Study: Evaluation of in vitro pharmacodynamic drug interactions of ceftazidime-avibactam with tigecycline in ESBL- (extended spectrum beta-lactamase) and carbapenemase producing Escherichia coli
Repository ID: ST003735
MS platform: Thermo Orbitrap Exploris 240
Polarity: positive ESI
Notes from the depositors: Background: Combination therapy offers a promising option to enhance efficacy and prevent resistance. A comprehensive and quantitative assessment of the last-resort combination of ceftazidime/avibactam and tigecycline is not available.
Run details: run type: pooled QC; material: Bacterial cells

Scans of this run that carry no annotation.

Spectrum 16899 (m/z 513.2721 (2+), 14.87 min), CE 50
129.1021 (66)
228.4180 (100)
661.3026 (14)
749.4346 (14)
769.3760 (20)
923.5351 (13)

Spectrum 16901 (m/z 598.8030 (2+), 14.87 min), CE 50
139.8356 (21)
209.1694 (23)
222.5714 (22)
228.4010 (81)
228.4337 (100)
918.0312 (23)

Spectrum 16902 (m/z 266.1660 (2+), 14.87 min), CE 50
60.0556 (7)
70.0650 (29)
72.0808 (9)
84.0806 (100)
89.0552 (7)
100.0757 (10)
110.0710 (57)
121.9634 (7)
129.1025 (18)
193.9115 (7)
219.0892 (8)
228.4082 (24)
249.1352 (9)
451.2038 (8)

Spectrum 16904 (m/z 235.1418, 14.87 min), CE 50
56.0495 (4)
84.0807 (100)
85.0840 (94)
110.0712 (4)
129.1026 (4)
130.1062 (5)

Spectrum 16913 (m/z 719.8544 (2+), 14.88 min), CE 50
155.0813 (5)
171.0762 (22)
175.1185 (6)
228.4249 (47)
337.9347 (6)
485.2639 (6)
541.2549 (14)
541.7547 (8)
569.7693 (7)
626.2933 (12)
626.7950 (9)
634.8042 (28)
635.3000 (7)
719.8543 (100)
984.4533 (10)

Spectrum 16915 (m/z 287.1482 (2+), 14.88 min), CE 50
70.0650 (97)
74.0600 (78)
83.0604 (19)
84.0807 (34)
110.0710 (100)
116.0340 (29)
120.0812 (43)
121.0838 (16)
122.0714 (23)
144.4740 (18)
145.0606 (26)
157.4283 (16)
185.1040 (34)
196.0780 (17)
228.4247 (32)
260.8006 (16)
355.1525 (16)
511.3856 (17)

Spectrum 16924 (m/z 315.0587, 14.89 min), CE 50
70.0290 (52)
70.0651 (60)
84.0444 (100)
170.0452 (54)

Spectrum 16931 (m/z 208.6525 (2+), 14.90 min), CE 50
57.3929 (4)
60.0557 (9)
67.0544 (4)
69.0698 (6)
70.0650 (44)
84.0445 (8)
84.0807 (100)
86.0964 (14)
112.0874 (5)
130.0865 (5)
157.1089 (7)
175.1191 (14)
178.2291 (4)
181.0973 (8)
228.4028 (5)
228.4270 (10)
288.2041 (10)
333.1348 (4)

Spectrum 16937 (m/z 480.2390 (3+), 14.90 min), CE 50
171.0765 (21)
228.3976 (35)
228.4287 (100)
263.1248 (20)
493.1475 (17)
578.2787 (29)

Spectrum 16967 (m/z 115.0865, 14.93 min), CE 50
70.0650 (100)
97.0766 (3)
115.0864 (11)

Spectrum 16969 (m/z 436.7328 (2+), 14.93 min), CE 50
101.0711 (48)
129.1023 (100)
138.2241 (21)
143.0813 (45)
158.0917 (39)
175.1199 (28)
228.4272 (96)
331.2089 (69)
372.7016 (39)
446.2365 (71)
631.3535 (32)

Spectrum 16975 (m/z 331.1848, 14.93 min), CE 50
55.0544 (54)
70.0651 (77)
82.0650 (79)
84.0807 (44)
86.0965 (91)
128.0714 (100)
129.1039 (52)

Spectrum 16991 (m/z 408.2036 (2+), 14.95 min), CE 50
96.1637 (17)
109.2759 (17)
129.1025 (17)
155.3479 (17)
228.4101 (100)

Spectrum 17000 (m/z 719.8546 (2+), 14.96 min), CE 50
166.4589 (14)
171.0770 (32)
182.5488 (14)
228.4060 (100)
228.4368 (30)
288.6413 (14)
408.0533 (15)
448.2142 (16)
634.8029 (40)
637.8047 (17)
719.8524 (100)
939.3867 (17)

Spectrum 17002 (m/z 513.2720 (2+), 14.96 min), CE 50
127.0871 (22)
129.1024 (100)
141.1024 (16)
177.1106 (14)
178.4279 (15)
228.4014 (86)
228.4336 (83)
769.3975 (21)

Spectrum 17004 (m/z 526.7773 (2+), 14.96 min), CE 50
126.0384 (11)
129.1027 (16)
157.3492 (11)
171.5059 (14)
228.3960 (32)
228.4279 (100)
261.2332 (13)
321.0942 (11)
455.1516 (12)
836.8154 (12)
1047.9590 (13)

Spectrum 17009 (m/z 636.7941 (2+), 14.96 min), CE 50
143.0819 (39)
171.0768 (39)
171.2546 (27)
228.4146 (100)
462.2929 (27)
1046.4596 (26)

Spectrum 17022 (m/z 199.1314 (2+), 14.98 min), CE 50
55.0542 (11)
59.0774 (10)
69.0697 (18)
70.0651 (16)
72.0809 (14)
84.0807 (61)
86.0963 (100)
90.2711 (9)
110.0712 (66)
156.0765 (47)
228.4050 (43)
228.4351 (24)
336.2945 (12)

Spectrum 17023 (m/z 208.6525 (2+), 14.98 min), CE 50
56.2952 (11)
66.6034 (13)
66.7009 (12)
70.0649 (100)
84.0445 (48)
84.0808 (59)
105.5072 (12)
181.0977 (25)
228.4070 (21)
258.9096 (14)
298.4057 (12)
327.7847 (11)

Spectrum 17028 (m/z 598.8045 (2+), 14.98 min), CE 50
228.4146 (100)
228.4639 (23)

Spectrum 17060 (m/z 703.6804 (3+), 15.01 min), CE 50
162.7863 (14)
170.4674 (13)
228.4171 (100)
312.1670 (14)
559.1719 (15)
703.6830 (25)
1974.0916 (16)

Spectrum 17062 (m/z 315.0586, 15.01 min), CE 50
84.0445 (77)
84.0811 (100)
106.1248 (71)
166.8909 (65)
170.0440 (86)
217.0817 (74)
250.8043 (69)

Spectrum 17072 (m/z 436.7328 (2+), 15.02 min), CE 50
101.0709 (36)
107.2472 (21)
129.1021 (100)
175.1190 (28)
226.3279 (19)
228.4211 (82)
316.1797 (26)
331.2071 (52)
372.7057 (62)
446.2365 (46)
631.3594 (36)

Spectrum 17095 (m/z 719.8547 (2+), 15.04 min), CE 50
168.1954 (23)
223.4518 (30)
228.4090 (100)
719.8464 (37)
751.2632 (28)

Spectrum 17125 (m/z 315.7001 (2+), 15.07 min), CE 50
70.0652 (20)
72.0807 (34)
78.9933 (5)
84.0807 (100)
84.9745 (5)
129.1026 (9)
129.8542 (5)
175.1197 (9)
194.8484 (6)
228.4099 (26)
502.2992 (10)

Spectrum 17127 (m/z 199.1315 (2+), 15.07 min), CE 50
69.0699 (10)
70.0651 (12)
72.0810 (11)
84.0807 (17)
84.5457 (7)
86.0965 (45)
93.7323 (7)
110.0714 (20)
156.0768 (17)
225.5536 (7)
228.3971 (38)
228.4290 (100)
263.1667 (6)
265.3645 (7)

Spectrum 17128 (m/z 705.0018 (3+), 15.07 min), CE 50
209.6937 (16)
228.4178 (100)
647.8238 (15)
683.3300 (18)
683.6691 (40)
733.8552 (22)

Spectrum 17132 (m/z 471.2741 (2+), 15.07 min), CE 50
110.0715 (46)
172.7826 (19)
228.4099 (100)
232.4095 (23)

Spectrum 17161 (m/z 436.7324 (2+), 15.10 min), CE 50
98.4533 (27)
129.1025 (62)
175.1195 (36)
228.4213 (100)

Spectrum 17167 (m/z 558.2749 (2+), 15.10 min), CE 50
129.1023 (34)
169.8602 (28)
228.4026 (100)
228.4377 (54)
228.4552 (50)
228.5082 (30)
248.3382 (29)
289.7492 (29)
331.2105 (32)
388.1527 (28)

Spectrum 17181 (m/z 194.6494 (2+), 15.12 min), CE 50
59.6627 (4)
70.0652 (8)
84.0446 (4)
84.0806 (49)
86.0966 (15)
129.1022 (7)
135.0139 (4)
143.8455 (5)
147.1979 (4)
148.1123 (5)
151.1407 (4)
228.3909 (6)
228.4175 (100)
268.2882 (4)

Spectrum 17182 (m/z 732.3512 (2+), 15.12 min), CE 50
171.0767 (8)
228.4176 (100)
326.2390 (6)
448.6232 (7)
487.1705 (6)
589.3240 (7)
639.8082 (10)
732.3594 (33)
950.4736 (8)

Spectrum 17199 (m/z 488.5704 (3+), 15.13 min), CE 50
228.4169 (100)
639.8102 (12)

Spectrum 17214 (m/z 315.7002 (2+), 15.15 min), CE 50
70.0654 (9)
72.0807 (32)
84.0807 (100)
129.1023 (14)
139.6510 (6)
175.1184 (7)
177.0692 (7)
228.4115 (40)
400.3845 (8)
502.2956 (9)
623.9569 (7)

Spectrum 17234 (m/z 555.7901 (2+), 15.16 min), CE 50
126.8164 (12)
127.0874 (21)
129.1023 (14)
141.0662 (13)
147.1117 (14)
185.3125 (12)
224.9738 (11)
228.3959 (29)
228.4281 (100)
555.7941 (23)
641.3024 (16)
1032.5889 (13)
1058.1334 (15)

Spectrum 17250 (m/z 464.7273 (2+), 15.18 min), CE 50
102.0546 (18)
119.2293 (12)
129.1026 (25)
143.1932 (12)
228.4104 (100)
244.8660 (12)
343.2644 (11)
347.8445 (14)
410.7206 (13)

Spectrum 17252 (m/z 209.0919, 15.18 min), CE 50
70.0650 (100)
84.0444 (68)
84.0811 (17)
181.0972 (39)

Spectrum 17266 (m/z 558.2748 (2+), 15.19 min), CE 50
129.1025 (46)
158.0923 (15)
160.7568 (13)
174.4382 (13)
200.9535 (15)
214.4364 (14)
228.4181 (100)
277.8874 (16)
308.1493 (14)
331.2090 (21)
372.7001 (15)
375.6310 (17)
442.5328 (14)
466.5876 (15)

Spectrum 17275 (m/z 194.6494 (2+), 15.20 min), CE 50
50.7901 (3)
70.0652 (6)
84.0446 (4)
84.0807 (100)
86.0963 (52)
98.0600 (4)
129.1028 (12)
130.0863 (7)
147.1132 (7)
228.4142 (10)

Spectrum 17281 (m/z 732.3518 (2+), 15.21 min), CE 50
153.4463 (9)
158.0908 (11)
171.0768 (19)
175.1181 (17)
209.3804 (9)
228.4179 (49)
345.7890 (9)
582.2988 (29)
639.8120 (11)
732.3506 (100)
950.4779 (16)

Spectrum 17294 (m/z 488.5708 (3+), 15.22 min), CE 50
152.0346 (14)
171.0769 (22)
191.2777 (13)
206.8872 (14)
228.4064 (100)
517.2667 (15)
582.3022 (19)
639.8187 (14)
781.3788 (15)

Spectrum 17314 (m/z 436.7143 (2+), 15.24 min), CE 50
130.9141 (12)
201.1293 (12)
213.3872 (11)
226.8196 (10)
228.3971 (35)
228.4287 (100)
257.1100 (11)
513.2045 (14)

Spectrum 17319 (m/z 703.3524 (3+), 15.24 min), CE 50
184.9069 (25)
228.4267 (100)
241.9633 (30)
245.2864 (27)
420.4819 (27)
481.2199 (29)
703.3511 (78)
1721.5789 (43)

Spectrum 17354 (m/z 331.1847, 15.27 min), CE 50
70.0650 (100)
84.0808 (97)
128.0706 (69)
143.1186 (76)
233.2170 (49)
284.0016 (52)

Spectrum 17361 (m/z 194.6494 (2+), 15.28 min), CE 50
70.0651 (14)
84.0806 (100)
85.1495 (5)
86.0963 (43)
98.0594 (7)
129.1024 (12)
130.0867 (8)
147.1128 (10)
228.4045 (14)
228.4332 (10)
362.1130 (6)

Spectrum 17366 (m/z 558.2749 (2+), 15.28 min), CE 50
129.1025 (63)
175.1189 (43)
228.4030 (86)
228.4337 (100)
411.2604 (35)
446.2390 (43)
521.9133 (35)
709.9789 (45)
710.1284 (34)
1007.2790 (39)

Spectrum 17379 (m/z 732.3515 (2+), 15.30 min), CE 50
162.8682 (18)
171.0762 (23)
181.0419 (17)
217.2929 (19)
228.3989 (49)
228.4304 (92)
582.3005 (49)
639.8076 (39)
732.3528 (100)
950.4809 (21)

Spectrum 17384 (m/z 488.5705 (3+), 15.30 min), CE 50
160.9913 (46)
162.0961 (45)
163.4564 (53)
228.4141 (100)
305.6765 (56)
582.2964 (72)
685.7758 (48)
906.5309 (61)
1195.0930 (53)

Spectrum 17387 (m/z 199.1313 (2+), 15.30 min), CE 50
55.4150 (12)
69.8598 (12)
70.0650 (14)
71.1258 (14)
72.0808 (32)
73.2439 (12)
77.5604 (12)
84.0807 (100)
86.0965 (41)
110.0716 (55)
151.4514 (13)
156.0766 (36)
166.5948 (13)
180.4933 (13)
216.0680 (13)
228.4012 (44)
228.4331 (44)
359.2220 (13)

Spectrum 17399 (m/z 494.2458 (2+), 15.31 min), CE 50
129.1025 (100)
156.9713 (25)
170.0438 (31)
213.5231 (32)
217.1817 (27)
228.4200 (70)
291.8965 (33)
327.1410 (28)
365.7011 (37)
432.2235 (34)
730.3853 (57)

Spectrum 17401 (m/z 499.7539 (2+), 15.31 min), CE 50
105.6338 (11)
115.0870 (25)
127.0860 (18)
128.0708 (19)
129.1016 (15)
182.6929 (12)
226.2629 (10)
228.4097 (100)
260.6328 (14)
264.4484 (12)
312.1359 (12)
645.3279 (23)
742.4763 (13)
830.8522 (15)

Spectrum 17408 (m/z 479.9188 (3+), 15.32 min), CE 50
228.3821 (91)
228.3966 (99)
228.4350 (100)
287.5956 (53)
981.7299 (56)
1144.2906 (60)

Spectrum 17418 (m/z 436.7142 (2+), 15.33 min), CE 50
93.6577 (15)
103.6372 (16)
115.0859 (19)
129.1021 (22)
156.4183 (14)
228.4085 (100)
324.3513 (14)
353.9450 (16)
629.2655 (21)

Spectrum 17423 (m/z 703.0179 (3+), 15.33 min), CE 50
228.4054 (77)
228.4361 (29)
238.9961 (16)
343.6559 (17)
361.8433 (17)
703.0183 (100)

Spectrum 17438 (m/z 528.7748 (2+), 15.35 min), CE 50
121.2909 (13)
129.1025 (35)
145.5131 (11)
187.1075 (19)
217.4402 (11)
217.7981 (11)
228.4022 (100)
228.4350 (80)

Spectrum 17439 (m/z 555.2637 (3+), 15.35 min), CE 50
189.6342 (16)
196.4584 (17)
228.3975 (30)
228.4287 (100)
341.4490 (17)
421.7663 (17)
459.4151 (22)
605.7778 (23)

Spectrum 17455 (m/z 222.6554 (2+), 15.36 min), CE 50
52.1027 (15)
55.8495 (17)
60.0556 (52)
61.0844 (15)
63.4619 (20)
69.0698 (18)
70.0650 (100)
74.9216 (14)
86.0962 (71)
88.3950 (16)
100.5502 (18)
103.5299 (15)
116.0710 (17)
175.1190 (36)
228.4266 (91)

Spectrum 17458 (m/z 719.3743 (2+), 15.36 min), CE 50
228.4064 (100)
634.3293 (62)
634.8231 (40)
847.3029 (30)

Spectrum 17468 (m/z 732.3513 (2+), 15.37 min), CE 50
228.4000 (44)
228.4320 (51)
243.2554 (13)
552.5621 (14)
577.2828 (14)
582.2978 (57)
639.8104 (24)
732.3504 (100)
950.4590 (28)
951.4236 (22)

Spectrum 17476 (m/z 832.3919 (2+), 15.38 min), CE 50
228.3276 (13)
228.4023 (70)
228.4552 (39)
228.5123 (19)
385.3403 (14)
832.3953 (100)
863.0987 (14)
1382.0802 (17)

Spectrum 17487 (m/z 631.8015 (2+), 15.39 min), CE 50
131.4175 (40)
141.0656 (50)
159.0779 (49)
187.0718 (40)
228.4003 (51)
228.4266 (100)

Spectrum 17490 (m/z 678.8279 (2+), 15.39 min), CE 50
155.0815 (11)
170.5853 (10)
187.1081 (33)
188.1106 (11)
228.4174 (100)
307.8523 (12)
921.7823 (12)

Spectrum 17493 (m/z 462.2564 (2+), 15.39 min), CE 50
129.1026 (21)
147.1101 (20)
155.0820 (23)
197.1044 (29)
228.4172 (100)
308.0202 (20)
327.5377 (24)
455.2393 (33)
595.3276 (20)
652.3623 (26)
680.3436 (26)

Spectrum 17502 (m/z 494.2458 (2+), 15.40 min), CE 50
128.6947 (6)
129.1026 (27)
206.7464 (7)
228.4123 (100)
465.8931 (8)
673.2969 (8)
730.3762 (20)

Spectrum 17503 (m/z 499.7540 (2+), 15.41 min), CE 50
105.8883 (6)
127.0859 (8)
218.2158 (5)
228.4179 (100)
284.2262 (7)
431.7453 (6)
483.2337 (9)
533.8769 (6)
535.5125 (6)
562.9071 (6)
604.3334 (7)
645.3300 (9)
773.3926 (11)
865.1952 (7)
886.0662 (7)

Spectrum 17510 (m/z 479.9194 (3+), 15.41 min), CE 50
150.4783 (19)
157.0398 (19)
167.3094 (21)
228.4174 (100)
228.4764 (21)
281.2645 (25)
615.8234 (21)
792.6107 (22)

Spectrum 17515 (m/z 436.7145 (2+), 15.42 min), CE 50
112.0874 (18)
115.0868 (17)
127.0869 (22)
129.1019 (22)
228.4175 (100)
248.2301 (15)
329.1592 (29)
501.2044 (24)
572.2452 (21)
629.2639 (52)
662.6326 (14)
671.9013 (18)
679.6658 (16)
819.8741 (14)

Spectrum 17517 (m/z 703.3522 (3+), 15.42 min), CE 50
152.0826 (16)
155.0817 (10)
169.1085 (21)
171.0769 (15)
177.2548 (9)
181.5280 (8)
217.6395 (10)
228.3948 (14)
228.4248 (100)
231.4650 (13)
289.3235 (11)
382.8595 (10)
703.3531 (64)
780.9163 (12)
781.3909 (14)
883.4467 (12)
1278.0720 (11)
1434.1779 (14)

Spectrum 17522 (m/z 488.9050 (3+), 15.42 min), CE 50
171.0767 (50)
220.9788 (31)
228.4008 (94)
228.4336 (100)
476.6591 (31)
640.3099 (35)
1407.2135 (28)

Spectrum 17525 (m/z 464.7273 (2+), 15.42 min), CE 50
118.7639 (13)
124.9617 (13)
128.7212 (14)
128.7341 (11)
129.1023 (30)
159.0773 (13)
228.4238 (100)
260.1750 (14)
350.6340 (12)
446.3975 (14)

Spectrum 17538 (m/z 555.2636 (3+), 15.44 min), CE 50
187.1078 (18)
197.1029 (11)
228.4180 (100)
605.7776 (34)
606.2827 (16)
739.3439 (19)
1167.9448 (12)
1209.4836 (11)

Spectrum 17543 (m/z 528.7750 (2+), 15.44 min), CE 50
127.0857 (13)
129.1023 (34)
142.4976 (10)
158.4722 (10)
187.1074 (11)
225.0067 (11)
228.4077 (100)
228.4388 (21)
366.4675 (11)
443.0981 (9)
870.4423 (12)

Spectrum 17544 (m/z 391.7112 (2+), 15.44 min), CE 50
84.0443 (13)
84.0805 (100)
92.3500 (10)
110.0712 (72)
129.1017 (16)
150.0248 (11)
228.4233 (41)
317.3827 (9)

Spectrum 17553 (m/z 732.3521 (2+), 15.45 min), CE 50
171.0762 (31)
201.6136 (23)
228.4005 (35)
228.4263 (75)
436.1921 (21)
495.3169 (31)
533.4963 (30)
582.2988 (56)
732.3535 (100)
1086.1223 (24)
